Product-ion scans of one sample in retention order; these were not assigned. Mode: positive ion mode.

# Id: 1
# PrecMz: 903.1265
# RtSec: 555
Ion m/z	relative abundance
90.974	2
117.090	2
158.963	2
175.133	3
226.952	15
246.022	2
294.938	2
361.355	2
362.925	3
430.916	2
470.675	1
498.912	1
566.898	3
770.857	2
815.563	2
835.574	1
872.587	2
873.074	1
873.564	2
873.607	2
880.267	3
880.625	2
880.956	3
881.272	1
898.939	1
899.156	2
899.280	4
899.646	3
899.945	1
900.164	2
900.659	8
901.045	1
901.111	3
901.148	3
901.612	18
903.126	100
END

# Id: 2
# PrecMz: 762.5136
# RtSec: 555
Ion m/z	relative abundance
115.073	3
157.121	5
158.964	4
166.140	3
216.920	7
226.948	9
226.969	5
255.157	5
362.929	3
371.245	3
422.333	3
423.299	3
430.917	5
554.867	3
619.417	4
679.460	3
710.482	5
710.992	3
720.667	2
727.469	4
739.501	3
740.003	3
740.514	4
741.464	2
744.160	3
758.681	3
758.867	3
760.048	6
760.547	6
762.512	100
END

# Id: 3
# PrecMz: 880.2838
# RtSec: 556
Ion m/z	relative abundance
200.950	9
218.924	14
226.868	7
226.954	31
232.904	7
242.939	7
294.931	7
311.023	9
313.203	7
352.811	8
362.928	8
367.957	7
388.843	12
396.395	9
459.308	7
482.277	7
501.851	7
566.876	8
624.443	9
715.248	7
815.028	7
821.072	9
842.487	7
843.493	7
843.557	47
844.054	68
844.563	27
845.045	12
850.531	9
855.550	8
856.603	7
867.940	7
878.239	7
878.373	7
878.622	11
880.274	100
END

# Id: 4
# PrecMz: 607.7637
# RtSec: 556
Ion m/z	relative abundance
81.032	51
81.060	33
90.983	35
117.090	44
157.105	43
175.138	30
226.955	41
252.877	52
267.176	62
286.864	28
313.195	51
329.181	27
336.931	39
535.129	31
536.972	27
555.361	40
574.911	27
576.661	29
589.938	41
604.421	78
605.316	30
605.398	100
END

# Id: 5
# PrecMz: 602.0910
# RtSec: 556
Ion m/z	relative abundance
81.034	7
90.975	23
107.964	7
117.089	13
129.993	8
157.103	15
158.961	18
159.968	6
184.889	7
186.126	13
198.863	6
226.913	7
226.950	100
227.954	8
233.169	6
252.870	7
267.179	10
284.819	25
285.813	6
286.867	8
294.939	13
302.198	7
317.177	6
319.182	6
329.203	6
331.105	6
337.860	8
362.265	7
362.940	12
394.130	6
420.781	8
430.919	14
599.036	7
599.395	36
599.747	9
600.065	13
END

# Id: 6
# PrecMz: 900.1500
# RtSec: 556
Ion m/z	relative abundance
158.964	45
175.130	14
184.887	12
216.923	17
226.953	100
294.940	11
306.207	11
352.793	13
362.927	17
389.247	11
430.918	41
465.237	16
489.784	11
493.821	12
567.900	16
588.554	11
763.859	11
814.518	13
815.048	11
841.572	11
866.053	11
876.357	11
880.287	16
880.599	23
892.145	12
897.673	12
898.618	23
900.143	58
END

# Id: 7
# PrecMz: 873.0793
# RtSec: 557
Ion m/z	relative abundance
115.072	1
117.090	1
158.962	4
200.951	2
204.127	1
216.928	1
226.950	11
244.167	2
252.880	1
336.817	1
340.809	1
362.928	3
430.910	2
472.903	1
498.902	2
505.325	1
531.314	2
559.509	2
566.873	3
582.883	1
583.395	1
702.859	2
820.550	1
843.556	4
844.064	3
844.593	3
845.169	1
849.575	5
850.073	7
850.578	4
869.611	1
869.669	1
870.104	9
870.607	7
871.092	5
873.080	100
END

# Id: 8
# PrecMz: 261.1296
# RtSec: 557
Ion m/z	relative abundance
82.946	2
90.974	4
160.086	4
245.148	3
261.130	100
END

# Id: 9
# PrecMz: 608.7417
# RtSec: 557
Ion m/z	relative abundance
175.133	20
186.126	17
200.949	10
213.107	12
216.924	8
243.946	9
342.222	9
472.902	11
488.326	14
560.062	9
564.505	10
591.021	10
603.529	8
604.968	8
605.305	8
605.416	16
608.738	100
END

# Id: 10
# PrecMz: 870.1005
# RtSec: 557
Ion m/z	relative abundance
87.042	34
101.097	14
158.959	24
198.960	12
200.120	12
216.927	14
226.952	100
242.932	12
256.895	12
284.813	15
357.190	14
362.926	13
371.234	12
427.971	12
430.920	22
445.957	12
498.932	17
530.858	12
531.314	12
531.841	12
566.895	27
689.440	13
785.511	19
791.533	13
820.555	22
826.572	16
841.095	12
843.062	21
849.574	86
850.077	89
850.580	35
851.576	22
866.551	14
867.551	14
868.575	20
870.105	54
END

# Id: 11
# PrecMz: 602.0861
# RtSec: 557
Ion m/z	relative abundance
81.031	29
90.977	40
99.040	9
117.091	9
156.164	10
158.963	55
184.883	12
186.122	11
190.929	10
198.111	9
226.952	100
227.959	9
228.781	15
231.996	11
243.944	9
244.160	9
273.184	19
284.814	19
294.939	30
298.975	10
311.930	13
337.113	12
362.926	39
363.901	9
371.160	10
372.234	11
394.855	9
420.808	18
427.309	12
430.906	33
462.882	9
562.349	12
583.895	10
599.071	14
599.724	19
600.083	26
END

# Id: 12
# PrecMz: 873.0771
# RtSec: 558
Ion m/z	relative abundance
87.044	1
90.976	1
203.121	1
226.950	6
233.173	1
235.162	1
243.944	1
244.179	1
313.198	1
371.242	1
430.915	3
432.272	1
498.889	1
566.882	3
634.868	1
702.863	1
707.449	1
785.535	1
786.514	1
820.543	1
821.059	2
821.548	1
823.543	1
827.578	1
843.555	2
844.076	1
849.578	4
850.073	7
850.352	1
850.572	4
851.074	3
870.104	9
870.310	1
870.600	10
871.103	5
873.080	100
END

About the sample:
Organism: Homo sapiens
MS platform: maXis
Preparation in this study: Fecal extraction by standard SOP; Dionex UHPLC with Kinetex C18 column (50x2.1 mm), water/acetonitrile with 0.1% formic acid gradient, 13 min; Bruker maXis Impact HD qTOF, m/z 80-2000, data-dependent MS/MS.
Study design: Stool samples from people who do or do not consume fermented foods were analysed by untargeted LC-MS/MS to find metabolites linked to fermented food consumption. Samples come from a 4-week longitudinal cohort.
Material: feces
Project: Danone fermentation study
Tags: fecal, fermentation, fermented foods
MassIVE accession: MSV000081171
